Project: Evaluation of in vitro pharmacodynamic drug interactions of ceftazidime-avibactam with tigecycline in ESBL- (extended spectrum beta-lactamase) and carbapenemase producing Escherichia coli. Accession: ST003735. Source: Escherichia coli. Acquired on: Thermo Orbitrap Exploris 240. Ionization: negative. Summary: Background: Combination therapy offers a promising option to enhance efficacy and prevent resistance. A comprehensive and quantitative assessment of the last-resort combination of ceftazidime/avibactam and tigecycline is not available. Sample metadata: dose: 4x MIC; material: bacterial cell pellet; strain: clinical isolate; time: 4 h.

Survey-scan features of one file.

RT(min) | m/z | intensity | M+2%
0.74 | 240.0595 | 8.0e5 | -
0.74 | 167.1443 | 7.3e5 | -
0.74 | 426.2172 | 6.1e5 | -
0.74 | 345.2288 | 5.9e5 | -
0.74 | 430.2641 | 4.9e5 | -
0.74 | 259.2280 | 4.5e5 | -
0.74 | 337.2754 | 4.3e5 | -
0.74 | 194.0824 | 4.3e5 | -
0.74 | 389.2737 | 4.0e5 | -
0.74 | 315.2543 | 3.8e5 | -
0.74 | 307.1952 | 3.8e5 | -
0.74 | 224.0282 | 3.2e5 | -
0.74 | 383.3175 | 3.0e5 | -
0.74 | 373.2965 | 2.6e5 | -
0.74 | 375.2414 | 2.3e5 | -
0.75 | 223.0285 | 2.2e6 | -
0.75 | 425.2585 | 1.2e6 | -
0.75 | 353.3068 | 1.2e6 | -
0.75 | 254.1400 | 1.1e6 | -
0.75 | 377.2372 | 9.7e5 | -
0.75 | 567.5361 | 9.6e5 | -
0.75 | 191.1080 | 9.5e5 | -
0.75 | 565.5200 | 8.4e5 | -
0.75 | 656.5005 | 7.2e5 | -
0.75 | 469.2845 | 7.2e5 | -
0.75 | 70.8167 | 6.5e5 | -
0.75 | 686.4201 | 6.0e5 | -
0.75 | 314.1613 | 5.3e5 | -
0.75 | 397.3332 | 4.7e5 | -
0.75 | 716.4307 | 4.4e5 | -
0.75 | 595.5668 | 4.3e5 | -
0.75 | 417.2123 | 4.1e5 | -
0.75 | 373.2605 | 3.8e5 | -
0.75 | 285.1710 | 3.8e5 | -
0.75 | 371.2812 | 2.9e5 | -
0.75 | 389.2552 | 2.8e5 | -
0.76 | 539.5048 | 2.2e6 | -
0.76 | 351.2214 | 2.1e6 | -
0.76 | 353.2010 | 1.4e6 | -
0.76 | 537.4890 | 1.2e6 | -
0.76 | 120.9014 | 9.8e5 | -
0.76 | 277.2175 | 8.7e5 | -
0.76 | 225.1499 | 7.9e5 | -
0.76 | 365.2374 | 7.5e5 | -
0.76 | 275.2230 | 7.5e5 | -
0.76 | 489.3256 | 7.2e5 | -
0.76 | 301.2175 | 6.1e5 | -
0.76 | 351.2912 | 4.2e5 | -
0.76 | 301.2386 | 4.1e5 | -
0.76 | 333.2651 | 3.9e5 | -
0.76 | 70.3128 | 3.9e5 | -
0.76 | 361.2240 | 3.6e5 | -
0.76 | 329.2337 | 3.6e5 | -
0.76 | 273.2073 | 3.6e5 | -
0.76 | 383.3537 | 3.5e5 | -
0.76 | 525.4891 | 3.4e5 | -
0.76 | 329.2700 | 3.3e5 | -
0.76 | 226.1896 | 3.2e5 | -
0.77 | 118.9043 | 2.1e6 | -
0.77 | 63.8088 | 9.6e5 | -
0.77 | 397.2273 | 8.1e5 | -
0.77 | 134.8948 | 7.6e5 | -
0.77 | 323.1688 | 7.4e5 | -
0.77 | 355.3222 | 7.4e5 | -
0.77 | 461.2946 | 6.0e5 | -
0.77 | 523.4738 | 5.2e5 | -
0.77 | 341.3066 | 5.0e5 | -
0.77 | 199.1342 | 4.0e5 | -
0.77 | 553.5202 | 3.9e5 | -
0.77 | 393.2686 | 3.6e5 | -
0.77 | 337.2369 | 2.8e5 | -
0.77 | 367.3224 | 2.8e5 | -
0.78 | 511.4734 | 2.0e6 | -
0.78 | 233.0821 | 1.0e6 | -
0.78 | 195.0777 | 9.6e5 | -
0.78 | 337.1850 | 7.0e5 | -
0.78 | 301.1659 | 6.3e5 | -
0.78 | 283.1553 | 5.2e5 | -
0.78 | 137.0246 | 4.3e5 | -
0.78 | 361.1878 | 4.3e5 | -
0.78 | 217.1812 | 4.2e5 | -
0.78 | 551.5048 | 4.0e5 | -
0.78 | 321.2273 | 3.8e5 | -
0.78 | 359.2080 | 3.5e5 | -
0.78 | 357.1928 | 2.3e5 | -
0.79 | 295.2280 | 9.5e5 | -
0.79 | 311.2593 | 8.7e5 | -
0.79 | 313.2751 | 5.8e5 | -
0.79 | 225.1134 | 5.3e5 | -
0.79 | 197.1186 | 4.9e5 | -
0.79 | 317.1970 | 4.3e5 | -
0.79 | 375.2032 | 3.4e5 | -
0.79 | 441.2530 | 3.3e5 | -
0.79 | 405.2504 | 3.2e5 | -
0.79 | 355.2859 | 3.0e5 | -
0.79 | 321.1743 | 2.8e5 | -
0.79 | 287.1503 | 2.6e5 | -
0.80 | 225.1862 | 2.0e6 | -
0.80 | 287.1867 | 4.6e5 | -
0.80 | 327.2908 | 3.9e5 | -
0.80 | 247.1705 | 2.7e5 | -
0.80 | 421.2815 | 2.3e5 | -
0.80 | 333.2288 | 2.0e5 | -
0.81 | 731.4866 | 1.7e6 | -
0.81 | 149.0610 | 5.6e5 | -
0.81 | 251.1291 | 4.3e5 | -
0.81 | 309.1532 | 3.1e5 | -
0.81 | 82.8344 | 2.4e5 | -
0.81 | 83.1699 | 1.7e5 | -
0.82 | 787.5490 | 2.2e6 | -
0.82 | 299.2593 | 1.8e6 | -
0.82 | 707.4872 | 1.6e6 | -
0.82 | 717.4709 | 1.5e6 | -
0.82 | 211.1705 | 1.3e6 | -
0.82 | 665.4398 | 1.0e6 | -
0.82 | 283.2281 | 8.1e5 | -
0.82 | 79.9438 | 5.0e5 | -
0.82 | 83.0585 | 5.0e5 | -
0.82 | 285.2438 | 4.9e5 | -
0.82 | 81.5011 | 4.3e5 | -
0.82 | 845.6581 | 3.1e5 | -
0.82 | 379.2346 | 2.8e5 | -
0.82 | 801.5646 | 2.7e5 | -
0.82 | 282.0985 | 2.2e5 | -
0.82 | 80.0553 | 1.8e5 | -
0.83 | 679.4552 | 8.8e5 | -
0.83 | 722.5061 | 7.9e5 | -
0.83 | 297.1709 | 5.2e5 | -
0.83 | 223.1343 | 3.9e5 | -
0.83 | 261.1498 | 3.6e5 | -
0.83 | 303.1452 | 2.7e5 | -
0.83 | 153.0923 | 2.2e5 | -
0.83 | 127.0766 | 1.7e5 | -
0.84 | 113.0610 | 2.0e6 | -
0.84 | 195.1393 | 1.4e6 | -
0.84 | 253.1812 | 5.2e5 | -
0.84 | 247.1917 | 5.1e5 | -
0.84 | 285.1345 | 4.6e5 | -
0.84 | 313.2387 | 4.6e5 | -
0.84 | 321.1922 | 4.1e5 | -
0.84 | 267.1966 | 4.1e5 | -
0.84 | 305.1973 | 3.7e5 | -
0.84 | 169.0873 | 3.6e5 | -
0.84 | 245.1396 | 3.5e5 | -
0.84 | 195.1029 | 3.2e5 | -
0.84 | 263.1866 | 2.8e5 | -
0.84 | 327.2545 | 2.7e5 | -
0.84 | 291.1451 | 2.4e5 | -
0.84 | 271.1553 | 2.2e5 | -
0.84 | 331.1764 | 2.2e5 | -
0.84 | 313.2023 | 2.1e5 | -
0.84 | 301.2023 | 2.0e5 | -
0.84 | 325.1664 | 1.9e5 | -
0.84 | 213.1134 | 1.8e5 | -
0.84 | 321.1459 | 1.4e5 | -
0.86 | 271.2281 | 1.6e6 | -
0.86 | 305.1608 | 1.3e6 | -
0.86 | 183.1392 | 1.1e6 | -
0.86 | 243.1967 | 9.0e5 | -
0.86 | 249.1498 | 8.3e5 | -
0.86 | 99.0453 | 7.7e5 | -
0.86 | 241.1811 | 7.7e5 | -
0.86 | 379.1981 | 7.2e5 | -
0.86 | 363.2032 | 7.0e5 | -
0.86 | 257.1397 | 6.8e5 | -
0.86 | 257.2124 | 6.8e5 | -
0.86 | 321.1557 | 6.7e5 | -
0.86 | 317.1608 | 5.7e5 | -
0.86 | 236.0964 | 5.5e5 | -
0.86 | 283.1916 | 4.8e5 | -
0.86 | 97.0660 | 4.7e5 | -
0.86 | 289.1660 | 4.7e5 | -
0.86 | 325.2387 | 4.6e5 | -
0.86 | 421.2451 | 4.2e5 | -
0.86 | 137.0610 | 4.1e5 | -
0.86 | 303.1815 | 4.0e5 | -
0.86 | 259.1552 | 3.9e5 | -
0.86 | 333.1559 | 3.8e5 | -
0.86 | 95.0503 | 3.3e5 | -
0.86 | 243.1239 | 3.3e5 | -
0.86 | 347.1717 | 3.1e5 | -
0.86 | 275.1504 | 3.0e5 | -
0.86 | 277.1446 | 2.9e5 | -
0.86 | 407.2658 | 2.6e5 | -
0.86 | 87.0089 | 2.6e5 | -
0.86 | 111.0453 | 2.5e5 | -
0.86 | 139.0767 | 2.5e5 | -
0.86 | 207.1393 | 2.4e5 | -
0.86 | 352.2134 | 2.3e5 | -
0.86 | 319.1764 | 2.3e5 | -
0.86 | 319.1401 | 2.2e5 | -
0.86 | 273.1346 | 1.9e5 | -
0.86 | 245.1761 | 1.7e5 | -
0.86 | 415.3070 | 1.2e5 | -
0.87 | 241.1084 | 1.4e6 | -
0.87 | 169.1236 | 9.7e5 | -
0.87 | 227.1654 | 9.5e5 | -
0.87 | 269.1396 | 9.2e5 | -
0.87 | 236.1055 | 6.4e5 | -
0.87 | 229.1811 | 5.3e5 | -
0.87 | 229.1448 | 4.3e5 | -
0.87 | 143.1078 | 3.3e5 | -
0.87 | 243.1602 | 3.2e5 | -
0.87 | 281.1760 | 2.9e5 | -
0.87 | 307.1552 | 2.4e5 | -
0.87 | 329.1530 | 2.4e5 | -
0.87 | 271.1918 | 2.3e5 | -
0.87 | 285.2072 | 2.2e5 | -
0.87 | 233.1759 | 2.1e5 | -
0.87 | 763.5134 | 1.9e5 | -
0.87 | 211.0977 | 1.6e5 | -
0.87 | 259.1188 | 1.4e5 | -
0.88 | 209.1549 | 1.6e6 | -
0.88 | 523.3044 | 1.4e6 | -
0.88 | 424.2477 | 1.4e6 | -
0.88 | 213.1499 | 1.3e6 | -
0.88 | 155.1080 | 9.8e5 | -
0.88 | 263.1290 | 6.4e5 | -
0.88 | 686.4763 | 6.2e5 | -
0.88 | 78.0572 | 5.8e5 | -
0.88 | 756.5541 | 4.9e5 | -
0.88 | 241.1447 | 4.3e5 | -
0.88 | 215.1655 | 3.9e5 | -
0.88 | 177.0923 | 3.6e5 | -
0.88 | 201.1135 | 3.3e5 | -
0.88 | 266.0785 | 2.7e5 | -
0.88 | 269.1761 | 2.5e5 | -
0.88 | 185.1185 | 2.3e5 | -
0.88 | 315.1817 | 2.3e5 | -
0.88 | 632.4294 | 2.1e5 | -
0.88 | 231.1603 | 1.8e5 | -
0.88 | 201.1499 | 1.8e5 | -
0.88 | 134.8650 | 1.7e5 | -
0.88 | 167.1079 | 1.4e5 | -
0.88 | 266.0744 | 1.3e5 | -
0.88 | 261.1346 | 1.3e5 | -
0.88 | 215.1290 | 1.1e5 | -
0.89 | 249.1134 | 2.2e6 | -
0.89 | 483.2733 | 1.8e6 | -
0.89 | 660.4609 | 1.8e6 | -
0.89 | 700.4919 | 1.1e6 | -
0.89 | 242.1764 | 1.0e6 | -
0.89 | 492.3099 | 8.1e5 | -
0.89 | 634.4454 | 6.4e5 | -
0.89 | 416.3753 | 6.4e5 | -
0.89 | 648.4608 | 5.3e5 | -
0.89 | 438.2633 | 3.5e5 | -
0.89 | 455.2421 | 3.0e5 | -
0.89 | 275.1404 | 2.9e5 | -
0.89 | 73.6093 | 1.5e5 | -
0.89 | 434.7604 | 1.3e5 | -
0.89 | 134.8663 | 1.2e5 | -
0.89 | 79.3906 | 1.1e5 | -
0.89 | 265.1083 | 8.5e4 | -
0.90 | 730.5397 | 1.7e6 | 12
0.90 | 674.4762 | 1.3e6 | -
0.90 | 690.5072 | 9.5e5 | 12
0.90 | 676.4923 | 9.0e5 | -
0.90 | 721.5004 | 4.8e5 | -
0.90 | 76.5000 | 3.4e5 | -
0.90 | 259.1088 | 1.0e5 | -
0.90 | 856.5103 | 8.6e4 | -
0.91 | 201.0257 | 3.6e5 | 15
0.91 | 191.0200 | 2.5e5 | -
0.91 | 306.0768 | 1.7e5 | -
0.91 | 200.9996 | 1.4e5 | -
0.91 | 76.6115 | 9.4e4 | -
0.91 | 285.1458 | 7.5e4 | -
0.91 | 133.0144 | 7.4e4 | -
0.91 | 125.9005 | 7.4e4 | -
0.91 | 80.9479 | 7.3e4 | -
0.91 | 313.0358 | 7.1e4 | -
0.92 | 141.0171 | 1.1e6 | -
0.92 | 165.0228 | 3.5e5 | -
0.92 | 342.2402 | 2.2e5 | -
0.92 | 390.1808 | 1.0e5 | -
0.92 | 96.9698 | 8.0e4 | -
0.92 | 169.0984 | 7.8e4 | -
0.92 | 745.5477 | 7.6e4 | -
0.93 | 79.6146 | 2.1e5 | -
0.93 | 78.1688 | 1.6e5 | -
0.94 | 704.4862 | 7.1e4 | -
0.95 | 129.0559 | 4.7e5 | -
0.95 | 757.5577 | 1.9e5 | -
0.95 | 102.0562 | 1.2e5 | -
0.95 | 62.0215 | 7.0e4 | -
0.96 | 340.1882 | 7.2e5 | -
0.96 | 376.1652 | 5.4e5 | 28
0.96 | 156.9911 | 2.6e5 | -
0.96 | 243.1716 | 2.3e5 | -
0.97 | 249.1359 | 2.6e5 | -
0.97 | 403.1841 | 1.7e5 | -
0.98 | 61.0182 | 2.1e6 | -
0.98 | 277.0599 | 7.5e4 | -
1.00 | 230.9827 | 1.3e5 | -
1.00 | 163.0403 | 1.3e5 | -
1.00 | 314.2090 | 7.9e4 | -
1.01 | 65.0146 | 5.0e5 | -
1.03 | 61.9884 | 1.5e6 | -
1.03 | 229.1559 | 1.3e5 | -
1.05 | 134.8948 | 1.1e6 | -
1.06 | 135.8949 | 1.2e5 | -
1.06 | 137.1047 | 7.7e4 | -
1.07 | 61.0181 | 2.3e6 | -
1.09 | 134.8949 | 1.1e6 | -
1.09 | 223.0286 | 7.8e4 | -
1.10 | 136.8918 | 4.3e5 | -
1.10 | 132.9003 | 8.2e4 | -
1.11 | 106.0412 | 9.5e5 | -
1.11 | 167.8369 | 4.2e5 | -
1.13 | 133.9919 | 8.4e4 | -
1.13 | 158.9393 | 7.8e4 | -
1.15 | 61.0181 | 2.2e6 | -
1.15 | 106.0412 | 2.0e6 | -
1.15 | 169.8339 | 4.3e5 | -
1.16 | 167.8369 | 5.2e5 | -
1.16 | 171.8320 | 1.7e5 | -
1.16 | 338.1978 | 1.1e5 | -
1.21 | 61.0205 | 7.4e4 | -
1.22 | 83.0251 | 1.7e6 | -
1.22 | 65.0146 | 1.2e6 | -
1.22 | 194.9060 | 2.6e5 | -
1.22 | 131.0365 | 2.2e5 | -
1.24 | 160.9357 | 9.9e4 | -
1.24 | 770.4952 | 7.9e4 | -
1.25 | 100.9337 | 2.9e5 | -
1.25 | 239.1263 | 2.4e5 | -
1.26 | 172.9581 | 1.1e6 | -
1.26 | 253.1115 | 3.4e5 | -
1.26 | 213.1498 | 2.1e5 | -
1.26 | 340.3307 | 8.1e4 | -
1.27 | 728.5232 | 1.9e6 | -
1.27 | 743.5424 | 6.6e5 | -
1.27 | 718.5293 | 4.5e5 | -
1.27 | 196.9945 | 4.5e5 | -
1.27 | 154.9476 | 3.0e5 | -
1.27 | 130.9443 | 2.3e5 | -
1.27 | 78.0573 | 2.0e5 | -
1.27 | 208.9348 | 1.4e5 | -
1.27 | 705.4709 | 1.4e5 | -
1.27 | 76.5000 | 9.4e4 | -
1.27 | 363.1851 | 8.9e4 | -
1.27 | 692.5143 | 8.8e4 | -
1.27 | 79.6146 | 8.3e4 | -
1.28 | 119.0171 | 8.2e5 | -
1.28 | 292.9461 | 2.0e5 | -
1.28 | 379.2528 | 1.7e5 | -
1.28 | 732.5456 | 1.4e5 | -
1.28 | 266.1514 | 1.3e5 | -
1.28 | 353.2167 | 1.2e5 | -
1.28 | 173.9577 | 1.1e5 | -
1.28 | 258.9581 | 1.0e5 | -
1.28 | 635.4485 | 8.5e4 | -
1.28 | 129.0195 | 7.4e4 | -
1.28 | 186.9737 | 7.2e4 | -
1.30 | 179.0384 | 5.4e5 | -
1.30 | 292.8917 | 5.0e5 | -
1.30 | 310.9023 | 4.5e5 | -
1.30 | 352.2135 | 3.0e5 | -
1.30 | 233.9245 | 2.1e5 | -
1.30 | 328.1688 | 1.6e5 | -
1.30 | 298.1298 | 1.1e5 | -
1.30 | 299.0083 | 9.8e4 | -
1.30 | 314.9281 | 8.9e4 | -
1.31 | 232.9249 | 1.2e6 | -
1.31 | 334.9389 | 2.2e5 | -
1.31 | 166.9839 | 1.1e5 | -
1.31 | 316.9824 | 9.1e4 | -
1.31 | 312.8992 | 8.1e4 | -
1.31 | 280.1318 | 7.1e4 | -
1.32 | 293.1801 | 2.2e5 | -
1.32 | 221.0309 | 1.5e5 | -
1.32 | 249.1498 | 1.4e5 | -
1.32 | 280.9976 | 1.0e5 | -
1.32 | 397.2272 | 1.0e5 | -
1.32 | 156.9987 | 9.9e4 | -
1.32 | 230.9827 | 9.4e4 | -
1.32 | 196.9722 | 8.1e4 | -
1.32 | 582.3801 | 7.0e4 | -
1.33 | 775.5430 | 9.7e4 | -
1.33 | 311.9019 | 9.5e4 | -
1.33 | 226.0930 | 9.2e4 | -
1.33 | 784.5101 | 9.0e4 | -
1.33 | 717.4709 | 8.4e4 | -
1.33 | 226.0736 | 7.6e4 | -
1.34 | 112.0235 | 3.1e5 | -
1.34 | 309.1749 | 2.0e5 | -
1.34 | 219.1029 | 1.8e5 | -
1.34 | 106.0387 | 1.7e5 | -
1.34 | 121.0295 | 9.8e4 | -
1.34 | 174.9549 | 7.5e4 | -
1.36 | 256.9613 | 8.6e5 | -
1.36 | 374.8952 | 9.9e4 | -
1.36 | 241.0734 | 8.7e4 | -
1.37 | 265.1481 | 7.5e5 | -
1.37 | 351.2215 | 3.3e5 | -
1.37 | 166.0545 | 2.4e5 | -
1.37 | 319.2315 | 2.1e5 | -
1.37 | 225.1109 | 2.0e5 | -
1.37 | 299.2594 | 1.9e5 | -
